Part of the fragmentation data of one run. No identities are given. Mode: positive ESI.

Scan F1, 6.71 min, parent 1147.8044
142.9290,5
184.0769,100
185.0810,6
231.1473,4
467.1733,10
467.2103,11
664.2802,5
666.4705,18
667.4890,5
703.5737,16
704.5884,16
725.3612,6
725.5616,41
726.3670,6
726.5604,19
727.5692,6
786.4286,4
811.5950,5

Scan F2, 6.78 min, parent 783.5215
146.9826,10
184.0740,100
185.0765,6
467.2180,4
542.4956,18
543.5038,4
666.4741,16
667.4901,10
668.4948,4
725.4758,4
725.5598,22
726.5632,5

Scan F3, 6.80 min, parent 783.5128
146.9818,8
184.0735,100
542.4284,4
542.4850,14
543.4833,7
666.3942,5
666.4738,19
667.4820,9
725.5532,14
726.5585,11

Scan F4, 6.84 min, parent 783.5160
146.9811,6
184.0732,100
542.4948,18
543.4987,5
666.4824,17
667.4955,9
668.4781,4
725.5593,17
726.5645,9

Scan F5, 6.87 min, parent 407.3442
125.0005,8
184.0750,100
185.0762,7
264.2697,43
265.2628,14

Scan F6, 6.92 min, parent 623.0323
204.9766,5
245.9352,6
269.9390,6
287.9449,5
289.9432,6
291.9395,8
311.9436,7
329.9559,4
331.9517,18
333.9481,6
351.9607,8
373.9570,6
393.9707,29
395.9744,5
413.9801,26
415.9718,20
455.9868,23
457.9844,10
475.9925,30
477.9863,43
478.9928,5
540.0054,100
541.0085,7
557.9744,13
558.0169,25
559.0274,6
623.0342,90

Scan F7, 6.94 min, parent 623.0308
245.9376,4
269.9400,5
287.9495,7
289.9411,6
290.0077,4
291.9461,4
331.9568,14
351.9588,8
353.9550,6
373.9651,6
393.9694,16
395.9698,5
413.9708,13
415.9708,15
455.9893,18
457.9675,5
457.9931,6
475.9980,18
477.9867,44
478.9887,6
539.8668,5
540.0061,100
541.0023,10
558.0157,29
602.0265,4
623.0323,80

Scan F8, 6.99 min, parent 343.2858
184.0743,100
185.0763,6
264.2024,5
264.2691,68
265.2706,13

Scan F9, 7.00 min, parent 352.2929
124.9997,4
184.0740,100
185.0766,7
264.2680,60
265.2728,13

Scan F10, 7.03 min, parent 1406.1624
104.1115,9
140.0737,5
184.0718,100
666.4595,6
666.5067,7
703.5060,8
703.5700,33
704.5008,7
704.5825,22
725.5568,22
726.5453,17
727.5662,8
835.6495,10
836.6558,6
1183.5897,6
1357.6514,5

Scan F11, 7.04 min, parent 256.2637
97.0980,6
102.0888,14
116.1074,8
130.1213,7
149.0341,5
186.1873,8
196.0260,6
208.9776,8
214.0931,5
256.2655,100

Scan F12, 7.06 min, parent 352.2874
124.9993,7
184.0742,100
185.0768,9
264.2671,76
265.2729,14

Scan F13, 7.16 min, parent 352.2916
125.0021,4
184.0740,100
185.0773,5
264.2681,52
265.2677,11

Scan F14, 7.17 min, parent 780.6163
104.1081,6
146.9839,19
184.0736,100
185.0783,8
188.0078,5
295.2178,5
352.2185,6
461.2374,5
462.2225,7
462.2717,8
520.4958,8
542.4914,17
543.5000,9
652.5997,5
653.6144,7
666.4874,29
667.4508,8
667.4937,9
668.4990,5
725.4290,10
725.5672,67
726.5707,20
727.5646,6
776.5570,10
776.6042,11
777.5758,8
777.6145,7

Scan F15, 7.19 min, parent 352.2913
124.9998,6
184.0730,100
264.2675,56
265.2717,14

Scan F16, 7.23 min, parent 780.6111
140.0757,6
167.0708,6
184.0740,100
185.0700,7
186.0742,7
189.0489,7
207.0614,6
333.2054,6
333.2411,14
427.2356,6
462.2663,6
542.4923,13
543.4955,12
594.5734,6
652.5883,18
653.5898,6
666.4609,28
666.4865,31
667.4217,6
667.4883,7
668.4814,7
725.3918,11
725.5485,58
726.4769,9
726.5588,26
776.5825,8
777.6260,7

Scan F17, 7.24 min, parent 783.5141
146.9832,7
184.0742,100
542.5015,14
543.4902,5
666.4886,11
725.5473,8
726.5768,4

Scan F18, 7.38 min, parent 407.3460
184.0733,100
264.2681,45
265.2736,10

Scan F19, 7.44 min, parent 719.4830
146.9858,4
184.0441,9
184.0729,100
215.1052,5
236.2475,4
274.0923,5
361.2737,4
373.2150,4
719.4847,13

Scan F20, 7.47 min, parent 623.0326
184.0754,4
204.9791,5
245.9377,4
247.9384,6
269.9392,8
287.9508,7
289.9496,8
290.9329,4
291.9374,5
311.9508,4
329.9586,5
331.9574,17
349.9706,5
351.9533,10
371.9612,5
373.9740,4
391.9810,4
393.9701,23
395.9654,6
413.9766,9
414.9666,5
415.9705,11
416.9729,4
455.9892,26
456.9889,6
457.9824,7
475.9957,20
476.9991,5
477.9891,42
478.9816,5
539.8905,5
539.9155,5
540.0039,100
541.0112,10
558.0185,41
623.0333,87

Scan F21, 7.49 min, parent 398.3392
105.0742,5
124.9800,7
127.0080,5
134.9921,4
175.0113,5
184.0390,8
184.0744,100
185.0502,5
250.2372,5
255.9895,7
264.2716,45
265.2678,11
271.2516,4
340.3609,4

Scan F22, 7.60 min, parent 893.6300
184.0742,100
280.2622,5
481.2309,5
542.5042,5
551.3364,5
652.5533,7
652.5999,19
666.4727,8
707.5671,6
776.5836,17
777.5596,8
777.6036,6
835.6306,10
835.6894,12
836.6708,16
890.6393,6
893.6366,5

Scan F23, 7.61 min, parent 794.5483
124.9967,6
125.1007,4
146.9849,14
184.0731,100
185.0791,17
186.0746,6
204.0931,5
226.9641,5
328.1304,5
542.4879,19
543.4750,4
544.5005,11
605.5533,7
666.4666,14
667.4598,5
668.4894,6
669.4851,6
725.4919,5
725.5546,6
725.5985,5
726.5695,9
727.5986,9

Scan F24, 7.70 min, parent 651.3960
613.4161,5
615.3052,7
615.4172,100
616.4219,27
617.4036,5
617.4490,4
649.3715,12
651.3997,56

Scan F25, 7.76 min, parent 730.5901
146.9831,16
184.0746,100
185.0801,11
186.0762,6
264.2697,6
544.5009,15
545.5142,11
668.5093,9
669.4679,4
728.5782,4

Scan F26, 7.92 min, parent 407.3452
184.0737,100
185.0755,9
262.2563,4
264.2678,41
265.2680,11

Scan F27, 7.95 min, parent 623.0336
125.9934,10
204.9725,4
206.9604,4
247.9277,4
269.9389,5
287.9529,6
289.9443,11
290.9260,5
291.9421,4
309.9556,4
311.9464,4
329.9395,5
331.9541,9
333.9554,5
351.9693,9
353.9568,5
391.9752,4
393.9717,15
394.9646,4
395.9694,4
413.9812,10
415.9722,11
416.9543,4
434.9666,4
455.9814,22
457.9809,8
475.9943,26
477.9891,27
540.0012,86
541.0076,10
558.0190,25
559.0198,6
623.0342,100

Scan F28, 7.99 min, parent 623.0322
125.9938,5
216.9245,5
269.9402,8
285.9409,6
287.9473,8
289.9453,10
289.9897,6
290.9341,5
291.9340,6
311.9577,7
331.9438,6
331.9816,5
332.9318,5
333.9461,6
349.9581,5
351.9482,7
353.9553,14
354.9540,5
371.9703,5
393.9669,25
411.9779,5
413.9794,27
415.9725,12
455.9889,25
457.9879,8
475.9883,29
477.0013,6
477.9899,55
478.9937,6
496.0143,5
540.0060,100
541.0123,19
557.9320,6
558.0171,40
559.0263,6
623.0323,95

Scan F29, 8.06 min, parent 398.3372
109.1011,6
162.8931,5
184.0730,100
184.8944,7
185.0778,7
264.2603,30
282.2286,6
329.2383,8

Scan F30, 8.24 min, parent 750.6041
184.0717,17
301.1431,16
413.2643,100
414.2677,30
415.2720,6

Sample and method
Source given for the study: animalia
Mass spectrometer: maXis
Preparation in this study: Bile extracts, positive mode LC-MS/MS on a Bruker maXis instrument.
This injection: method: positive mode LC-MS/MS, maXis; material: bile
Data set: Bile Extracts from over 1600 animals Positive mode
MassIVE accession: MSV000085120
